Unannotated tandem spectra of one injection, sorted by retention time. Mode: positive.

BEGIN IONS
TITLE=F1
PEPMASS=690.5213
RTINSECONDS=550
105.0502 13
125.0445 14
140.9585 14
178.1165 16
184.0876 19
190.0175 14
198.8531 15
223.1264 19
231.1012 16
239.0317 14
249.0340 19
270.1172 16
278.1812 12
278.9045 15
300.8050 17
337.1136 15
344.7630 18
345.1729 19
351.1335 19
352.0804 19
360.3042 15
456.7299 15
584.4622 16
585.4622 14
595.9609 14
598.7400 12
660.3040 15
690.5183 100
END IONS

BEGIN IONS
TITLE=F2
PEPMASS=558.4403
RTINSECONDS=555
80.9315 13
102.0520 10
116.9799 9
140.8900 11
142.8864 11
164.9033 10
184.8761 9
185.1195 12
196.8577 10
196.8772 10
211.0914 13
235.9375 10
260.8281 13
275.1953 11
278.1514 11
299.1111 11
303.7878 11
338.1255 9
352.1587 9
357.1213 11
361.3199 10
376.1031 11
386.1466 11
417.2456 9
430.9637 12
532.9953 10
546.2900 9
558.4420 100
END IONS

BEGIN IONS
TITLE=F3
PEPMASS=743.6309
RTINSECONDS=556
119.0684 13
135.1032 15
159.0638 13
184.0661 14
184.8815 13
242.8425 14
256.8781 12
291.2320 12
314.7722 17
366.8161 17
367.7772 30
370.7423 36
372.7350 18
372.9907 13
380.3141 26
420.7835 12
422.7763 25
428.6964 18
439.3610 13
460.4055 18
461.6842 12
475.7820 16
481.6985 16
540.4144 15
564.5181 16
626.4286 15
723.4625 15
743.6290 100
END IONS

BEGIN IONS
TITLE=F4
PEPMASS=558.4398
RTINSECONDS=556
147.9978 26
168.0429 23
179.0596 35
180.1413 37
190.0940 34
198.8593 29
223.2007 34
228.9967 34
261.1331 38
264.3232 26
269.2325 30
270.7613 25
295.0884 24
310.2457 22
313.2607 26
316.7820 25
328.7206 24
377.0675 31
384.6792 27
413.2636 29
414.9951 33
415.2705 23
423.3383 32
497.1962 27
503.3268 22
522.5648 29
523.0829 30
558.4405 100
END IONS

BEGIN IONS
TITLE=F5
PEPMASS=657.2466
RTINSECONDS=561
146.0886 16
269.1284 13
344.7685 12
453.2618 11
501.2422 12
514.5115 13
532.5018 13
534.5022 12
535.2332 12
561.2460 17
571.2253 14
579.2190 52
580.2202 32
581.2148 11
589.2448 12
593.2812 14
594.2933 13
598.2483 13
600.2300 11
607.2120 39
608.2018 31
609.2298 15
610.2014 13
639.2335 100
640.2419 42
641.2295 25
642.2324 23
657.2486 23
END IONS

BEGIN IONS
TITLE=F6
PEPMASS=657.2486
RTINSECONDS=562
184.8847 15
224.0872 11
244.8496 11
276.0409 11
276.1367 11
312.2350 13
331.2493 11
421.0725 13
449.2298 12
493.1765 19
506.1738 11
514.5020 13
519.2088 11
532.5024 16
542.2474 13
569.2319 13
579.2217 47
580.2198 19
580.2682 16
581.2120 16
607.2109 42
608.2236 19
610.2067 12
639.2402 100
640.2383 58
641.2431 35
642.2479 13
657.2471 38
END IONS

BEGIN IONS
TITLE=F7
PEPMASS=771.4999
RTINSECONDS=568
84.9022 11
93.0622 9
127.0374 10
140.0792 10
147.0028 9
183.1633 9
199.9881 9
204.0966 10
243.1272 8
243.2109 9
302.8525 9
309.2270 9
314.7749 9
336.2704 9
338.2760 9
369.1950 8
372.7312 9
381.0998 9
417.2814 11
432.6841 14
444.3075 9
470.2827 10
490.6611 14
491.2521 9
588.4616 18
606.5685 9
650.4049 9
771.4988 100
END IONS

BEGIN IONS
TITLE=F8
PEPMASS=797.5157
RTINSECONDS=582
85.0177 12
85.0837 9
101.0481 9
146.0956 13
174.1352 12
184.0621 48
196.8687 9
208.1612 9
219.1884 10
254.8104 10
256.8141 10
309.2427 11
310.2399 19
328.3132 10
359.1464 10
392.2918 12
404.1447 10
420.7284 12
434.6803 12
437.3296 9
481.2576 11
523.4417 10
534.8093 11
536.3412 9
545.3050 9
547.3262 9
794.6331 9
797.5156 100
END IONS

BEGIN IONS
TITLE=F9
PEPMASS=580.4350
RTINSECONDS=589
82.9353 13
93.0566 26
103.0446 13
105.0564 23
119.0739 21
123.1223 13
128.1223 12
129.0624 12
144.0842 15
155.0749 15
157.0918 34
184.1163 37
196.0914 12
198.8431 15
199.1011 16
199.1420 100
200.1431 20
239.1762 12
253.2556 13
255.0493 14
282.2354 30
300.8016 13
313.3206 15
316.7715 12
331.1942 13
354.2360 14
363.1740 16
490.2439 15
END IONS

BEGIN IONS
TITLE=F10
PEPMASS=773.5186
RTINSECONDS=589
119.0012 7
167.0265 6
175.1363 9
196.8633 6
198.8539 11
235.2022 8
254.8143 7
256.8168 15
258.8150 7
282.1209 7
309.2377 7
310.2388 11
337.2690 8
358.7363 6
370.7444 8
372.0967 6
372.7342 12
385.2878 7
397.8185 6
416.3204 6
447.1707 7
493.2778 13
494.2755 6
521.3189 12
522.3113 6
593.3870 7
689.5849 6
773.5200 100
END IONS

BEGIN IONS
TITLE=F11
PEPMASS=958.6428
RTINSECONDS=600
103.0645 12
168.0257 12
185.0893 17
189.1521 14
201.1959 14
203.1751 14
233.1604 13
241.1196 14
259.2311 11
285.0797 13
313.2695 100
314.2718 40
314.7784 13
333.2188 12
339.0905 13
361.2642 20
370.7378 14
429.2889 13
456.1132 13
485.0628 12
504.9913 12
600.5150 16
617.5115 13
618.5018 12
632.8818 12
664.9541 13
674.9772 12
918.0457 12
END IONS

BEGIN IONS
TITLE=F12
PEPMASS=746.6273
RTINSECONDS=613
198.8541 15
254.8182 15
256.8161 28
264.2681 11
313.2715 24
314.7751 30
316.7707 12
367.7802 12
369.7756 21
370.7381 39
372.7322 30
374.7299 46
376.7305 14
420.7785 21
423.7399 13
425.7389 20
427.7359 22
428.6974 38
429.7270 18
430.6912 33
432.6895 14
460.4007 31
461.4026 18
478.7338 15
485.6972 12
547.4644 12
550.6379 13
746.6326 100
END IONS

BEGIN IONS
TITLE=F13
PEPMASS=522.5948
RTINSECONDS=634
85.0707 12
103.9929 10
147.0074 13
147.1063 10
155.0571 14
196.8069 12
196.8571 13
207.1037 9
233.0193 15
258.8085 9
265.9959 10
270.2373 9
270.3137 19
279.0797 13
293.1340 10
298.3440 10
299.3444 9
323.1532 12
329.1414 9
341.1212 12
375.9439 10
463.3586 10
476.1807 11
481.3611 10
490.2555 11
519.8356 13
520.5729 12
522.5923 100
END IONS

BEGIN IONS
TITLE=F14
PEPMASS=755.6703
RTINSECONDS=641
70.8801 16
166.0953 18
182.1080 17
195.1018 25
258.8157 18
281.1003 16
287.3136 16
372.7308 16
376.7344 17
378.7275 26
380.7943 24
383.7560 16
428.6985 29
430.6925 91
432.6954 70
434.6897 74
436.6715 36
477.1287 19
485.7125 19
486.6634 17
488.6583 100
490.6555 57
544.6274 32
546.6235 60
548.6096 23
668.4875 20
670.9002 16
696.0526 16
END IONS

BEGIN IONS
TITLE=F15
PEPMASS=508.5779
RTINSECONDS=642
80.9319 12
133.0699 9
136.0265 12
169.0746 10
178.1025 10
222.0637 11
229.0860 10
233.0203 11
241.2642 10
248.1638 9
248.1866 10
254.2837 28
254.8133 11
257.3137 12
268.2831 12
276.9249 11
281.1888 13
282.3068 12
283.3130 14
286.3006 9
321.1262 10
329.1050 9
353.0868 14
368.9688 9
469.3711 10
493.5540 18
506.3448 11
508.5786 100
END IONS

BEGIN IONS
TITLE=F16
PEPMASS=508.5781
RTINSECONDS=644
45.0606 8
87.8717 7
108.9843 8
115.0651 11
117.0396 8
132.0629 8
136.0235 13
179.0725 9
184.8824 9
190.8263 8
209.0654 8
232.0325 9
254.2801 11
255.2774 9
256.3107 8
258.2749 12
273.1407 8
279.0799 10
282.3124 8
286.3162 9
290.9803 8
337.1054 8
365.1306 9
408.1303 10
483.2038 8
492.5490 10
493.5565 8
508.5804 100
END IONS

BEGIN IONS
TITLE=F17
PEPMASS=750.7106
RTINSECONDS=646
98.9074 14
132.0908 14
167.0730 15
254.8137 19
259.2800 14
316.7715 17
370.7361 50
371.7696 20
372.7351 24
374.7365 28
376.7277 25
377.0333 14
424.7758 14
425.7438 16
427.7375 43
428.6993 68
429.7330 14
430.6954 100
432.6943 87
434.6926 16
436.6823 14
460.4061 25
483.6943 22
485.6915 16
486.6559 17
487.6753 14
488.6523 17
636.7457 15
END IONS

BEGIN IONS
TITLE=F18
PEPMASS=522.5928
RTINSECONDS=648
85.0841 4
123.0661 2
142.9343 3
147.0063 3
163.0868 3
195.1084 3
196.8478 3
255.0441 3
268.2918 3
270.3140 4
271.3146 3
272.3227 3
284.9807 3
289.0693 4
295.0792 2
311.2875 2
315.9345 3
326.6920 2
407.2449 2
415.7251 3
462.3941 2
463.9471 3
465.2926 2
478.9717 2
485.3052 2
514.9227 3
520.6266 4
522.5919 100
END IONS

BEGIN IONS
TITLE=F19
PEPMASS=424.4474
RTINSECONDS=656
81.0555 10
88.0618 12
116.0975 7
180.9861 10
191.0132 5
198.9884 7
200.1892 9
228.2267 7
235.0889 8
249.1213 8
251.0327 8
256.2534 8
258.1153 9
263.8994 6
268.0590 6
278.1409 8
285.2912 10
299.3031 7
307.1400 6
308.1477 6
333.0229 9
333.1354 8
340.3546 5
346.1220 8
365.1230 6
378.7091 7
405.2199 10
424.4457 100
END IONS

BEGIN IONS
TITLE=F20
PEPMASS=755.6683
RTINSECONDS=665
254.8191 57
256.8125 21
314.7726 30
353.1921 17
370.7341 30
372.7328 42
374.7253 25
376.7249 25
378.7240 20
381.7817 28
425.2087 19
428.6969 36
430.6953 90
432.6905 86
434.6865 73
434.7761 17
436.6868 44
483.7045 23
485.6884 22
486.6593 25
486.7156 19
487.5221 18
487.6880 31
488.6522 100
489.6840 30
544.6156 17
546.6131 38
752.5784 21
END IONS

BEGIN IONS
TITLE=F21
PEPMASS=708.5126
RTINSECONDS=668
138.9031 8
141.0650 8
191.0029 8
198.8530 8
227.1926 8
233.0286 12
258.8177 9
314.7809 8
336.1185 8
338.7917 8
361.1966 10
371.9362 8
455.3680 8
495.2650 44
495.3371 8
496.2758 14
535.4406 9
551.3282 100
552.3344 19
562.4381 10
607.3885 58
608.4027 32
608.5187 8
609.4161 10
615.9262 9
663.4548 36
664.4546 38
708.5048 11
END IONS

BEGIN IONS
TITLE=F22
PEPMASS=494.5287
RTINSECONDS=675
88.0600 13
103.9951 12
117.0033 16
142.8908 10
152.0003 10
162.9888 14
196.8559 19
200.8464 13
222.9775 12
232.0659 11
233.0178 10
242.2491 12
243.2512 16
249.9661 10
256.2562 10
270.2727 10
288.9325 13
289.7271 13
307.1052 15
315.1841 10
327.3410 10
364.1664 12
375.0891 11
383.8017 13
401.2202 14
437.1669 11
439.2209 14
494.5261 100
END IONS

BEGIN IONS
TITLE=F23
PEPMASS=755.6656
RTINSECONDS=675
117.0807 18
173.1395 15
191.0489 16
200.8549 16
233.0147 18
254.8204 34
256.8130 28
258.8097 25
312.7791 18
372.7368 54
374.7308 26
378.7209 18
378.7942 18
428.6928 30
430.6979 70
432.6904 43
434.6834 53
436.6805 26
483.7022 23
486.6620 44
487.7023 25
488.6513 88
490.6525 100
538.7003 16
543.6484 21
544.6242 40
546.6066 29
548.6844 19
END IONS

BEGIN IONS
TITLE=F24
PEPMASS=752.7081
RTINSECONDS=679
140.0605 15
196.8603 16
254.8130 14
254.8352 15
256.8179 21
258.8078 34
299.2278 14
314.7844 13
323.1039 15
359.2105 13
372.7390 25
374.7343 18
376.7267 22
424.7995 16
428.7039 29
429.7502 29
430.6948 100
432.6913 61
434.6902 27
436.6911 25
481.7462 14
483.7046 27
485.6995 24
486.6529 41
487.6946 16
488.6560 81
490.6530 45
510.5581 21
END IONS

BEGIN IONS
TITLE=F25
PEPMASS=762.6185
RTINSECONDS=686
132.0583 20
196.8619 30
254.8236 27
256.8162 43
258.8132 47
314.7794 46
370.7458 32
371.1298 20
372.7350 22
374.1614 20
374.7320 50
376.7318 33
378.7364 21
421.1475 21
428.6980 42
430.6914 49
432.6903 53
434.6866 43
445.8587 19
488.6504 33
537.2058 32
546.6191 27
547.6459 26
548.6060 100
550.6054 79
552.5981 30
602.5721 20
616.5253 24
END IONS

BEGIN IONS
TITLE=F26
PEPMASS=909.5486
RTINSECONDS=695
146.0427 7
168.0375 8
243.1738 9
284.1174 7
295.1085 7
353.1774 9
416.9162 7
472.6613 7
486.6844 7
513.2899 7
555.2394 13
581.1310 8
581.2116 9
587.2700 18
613.2424 14
615.2328 8
618.5864 7
626.2934 7
629.2520 7
631.1632 7
631.2517 100
631.3461 7
632.2592 46
634.2657 7
668.8304 8
851.2295 7
906.7101 7
909.5474 70
END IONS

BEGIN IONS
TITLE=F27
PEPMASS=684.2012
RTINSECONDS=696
149.0358 16
169.0415 22
206.8867 17
207.0254 20
224.0744 16
225.0358 24
239.0882 26
258.8137 18
285.0052 19
285.9969 16
295.0968 19
299.0572 16
301.0574 16
341.0159 33
342.9984 18
355.0653 42
357.0618 20
359.0245 61
360.0221 42
361.0161 66
401.9814 17
415.0512 21
418.9973 18
429.0817 100
430.0804 22
431.0828 18
432.0739 16
609.2674 19
END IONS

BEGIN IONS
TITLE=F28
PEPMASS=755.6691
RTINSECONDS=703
182.7762 20
190.1598 20
254.8216 28
256.8149 32
284.9121 20
312.7797 19
345.1762 18
372.7351 34
376.7222 34
378.9222 17
383.3704 19
407.6971 19
428.6980 38
430.6935 35
431.7298 21
432.6905 100
434.6855 51
436.6790 21
439.7439 18
483.7113 18
485.6941 25
486.6568 40
487.6711 19
488.6526 98
490.6505 54
492.6508 37
544.6182 37
546.6073 35
END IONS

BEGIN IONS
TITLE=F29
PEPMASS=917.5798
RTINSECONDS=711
156.9375 6
194.0981 7
196.8553 6
280.8640 6
281.1239 7
317.2853 6
534.2776 6
551.2674 93
551.7034 7
552.2698 26
552.3508 7
553.2748 8
554.2902 6
593.2864 6
597.4578 6
600.5960 6
607.1271 7
625.2098 6
638.2711 14
639.2820 44
639.3665 6
640.2852 16
641.2803 6
831.5780 12
858.5733 8
886.5679 6
900.5680 6
917.5789 100
END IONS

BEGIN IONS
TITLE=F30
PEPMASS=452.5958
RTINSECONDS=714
80.9584 40
82.9511 24
108.0535 24
112.0984 24
168.0706 27
195.1628 28
200.2433 100
215.1339 38
228.2857 21
231.1848 18
235.2290 27
256.3156 23
278.1731 35
282.1398 27
284.1907 24
309.7232 20
321.2456 24
328.8482 34
349.8501 21
363.2671 15
366.2478 14
372.3264 17
376.3307 27
385.1680 24
422.3716 28
450.5036 24
END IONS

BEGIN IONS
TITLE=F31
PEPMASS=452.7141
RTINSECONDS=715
88.1039 7
97.1330 9
116.1579 12
129.0750 6
167.1232 5
167.9443 6
168.8294 5
198.9628 7
216.8383 5
218.2520 3
239.2692 5
253.7254 6
254.1817 4
267.2515 8
273.0855 7
279.2815 6
279.3047 8
296.2978 6
307.2717 6
319.3187 4
332.9274 3
363.2823 4
382.7474 6
452.7132 100
END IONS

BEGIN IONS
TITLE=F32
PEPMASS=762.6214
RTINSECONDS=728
101.0582 16
117.0788 14
173.1110 13
186.1134 17
215.1457 15
239.0839 15
256.8180 14
258.8175 14
372.7384 19
428.6994 18
432.7317 14
488.6620 19
491.7899 14
498.6777 15
543.6521 14
544.6207 26
546.6077 43
547.6616 14
548.6100 100
550.6038 85
552.5982 16
601.6191 26
602.5651 22
604.2980 13
604.5707 33
606.5609 28
606.5719 18
644.9877 16
END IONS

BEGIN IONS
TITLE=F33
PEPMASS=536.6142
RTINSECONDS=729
71.0777 9
90.9664 9
131.0667 13
132.9741 9
137.0419 10
147.0029 10
149.1027 11
189.0103 9
198.8529 8
209.1348 9
213.0252 9
238.2240 10
242.8363 8
254.2815 10
265.1382 10
267.8220 12
275.1392 9
282.2777 100
283.2769 26
283.3174 8
299.2972 13
338.0998 9
354.1349 10
479.2452 10
492.5562 11
493.5637 9
533.5140 8
536.6144 34
END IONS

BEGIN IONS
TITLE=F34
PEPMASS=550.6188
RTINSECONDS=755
126.0175 59
170.9749 59
189.1163 62
198.8564 74
200.8487 68
206.8834 53
216.0207 61
216.9157 58
219.0848 50
231.0763 46
233.0205 90
254.8199 62
256.8063 100
259.1059 75
295.1454 45
298.3473 50
303.1115 50
312.7849 50
367.1537 48
371.1603 47
379.0878 58
391.3542 56
473.3175 46
489.1248 49
493.9640 47
509.5396 59
525.2794 50
548.6304 53
END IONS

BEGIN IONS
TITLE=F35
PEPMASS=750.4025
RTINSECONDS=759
148.9643 11
198.8557 10
213.1034 9
254.8183 12
256.8153 10
258.8207 17
318.7733 9
333.1830 10
370.7368 15
372.7384 13
374.7306 15
376.7234 14
425.7410 13
426.8915 10
427.1750 9
428.7073 12
429.7302 17
430.6952 50
432.6936 44
434.6844 9
483.6975 15
485.6961 15
486.6541 15
488.6511 19
709.3845 100
710.3798 29
711.3747 64
712.3753 12
END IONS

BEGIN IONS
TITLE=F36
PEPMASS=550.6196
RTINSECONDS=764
103.9971 8
107.9511 8
123.0470 7
124.0281 10
140.8906 11
147.0077 10
162.9887 8
195.9573 11
210.8831 8
225.1020 10
225.8812 8
230.9859 9
256.8222 8
256.8456 9
287.0735 8
289.1216 7
298.3367 7
303.1292 10
303.9916 8
314.0768 8
330.1342 9
340.8351 9
363.1617 8
405.1838 9
415.2007 9
508.5514 11
515.3135 8
550.6214 100
END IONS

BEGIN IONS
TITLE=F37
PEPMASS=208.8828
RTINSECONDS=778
54.0291 12
80.9327 9
90.9737 13
107.0481 12
109.0610 8
110.0432 10
114.0500 10
121.0613 10
123.0778 11
124.0763 19
125.0708 12
131.0481 8
136.0704 7
137.0927 8
144.1482 11
146.0905 10
147.0556 9
148.0763 11
149.0804 9
150.0237 7
150.0559 100
151.0555 14
151.0897 13
166.0869 12
166.1049 9
167.0928 8
168.0604 11
169.0748 9
END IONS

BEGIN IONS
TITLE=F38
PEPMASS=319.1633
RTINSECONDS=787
107.0465 10
110.0917 12
139.9267 11
151.0561 10
174.1051 9
175.0943 10
198.0759 17
212.0991 16
213.1038 32
214.1106 16
215.1284 9
216.0041 11
236.0972 33
237.1053 22
238.1012 14
239.1052 30
249.1120 9
251.1195 9
252.1244 9
258.1557 11
260.1032 9
261.1065 18
277.1281 9
277.1612 10
278.1344 13
278.1656 10
299.1732 9
319.1635 100
END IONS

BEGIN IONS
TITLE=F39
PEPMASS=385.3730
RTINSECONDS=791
75.9941 10
187.0306 8
188.9905 10
190.0853 10
195.0758 10
201.9379 11
214.0877 7
257.1384 9
261.1096 11
264.1218 7
284.8577 7
288.0776 8
297.2939 11
315.1800 11
324.3196 100
325.0031 5
325.3251 48
327.2864 6
338.2996 9
383.1664 13
END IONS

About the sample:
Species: Porites
Instrument: maXis
Study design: Coral (Porites) samples were collected to allow 3D visualization of the coral metabolome.
Material: coral tissue
Title: 3D Coral Metabolomics
